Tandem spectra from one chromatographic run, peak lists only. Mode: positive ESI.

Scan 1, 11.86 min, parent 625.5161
strong (>30%): 622.0284 625.5140
medium (5-30%): 477.9914 540.0065 623.0287
weak (<5%): 216.9231 226.9503 319.2569 329.2418 331.9546 413.9688 415.9582 476.0011 541.0089 558.0108 559.4698 623.4004

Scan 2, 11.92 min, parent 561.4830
strong (>30%): 559.5146 561.4843
medium (5-30%): 319.2590 320.2611 559.1312 559.3754
weak (<5%): 158.9604 226.9470 282.2752

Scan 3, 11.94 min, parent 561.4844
strong (>30%): 559.5146 561.4839
medium (5-30%): 158.9610 319.2597
weak (<5%): 129.9850 226.9499 265.2150 330.8469 559.1292 559.3890

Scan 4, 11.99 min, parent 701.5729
strong (>30%): 701.5678
medium (5-30%): 90.9755 216.9180 226.9493 405.2951 407.3091 599.4966 600.4943 699.3672
weak (<5%): 158.9608 317.2458 406.3043 408.3147

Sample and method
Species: Homo sapiens
MS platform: maXis
Preparation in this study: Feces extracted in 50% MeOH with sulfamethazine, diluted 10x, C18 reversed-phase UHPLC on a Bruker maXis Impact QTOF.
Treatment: no buffer
Method: C18 RP-UHPLC, Bruker maXis Impact
Extract: 50% methanol
Material: feces
Clinical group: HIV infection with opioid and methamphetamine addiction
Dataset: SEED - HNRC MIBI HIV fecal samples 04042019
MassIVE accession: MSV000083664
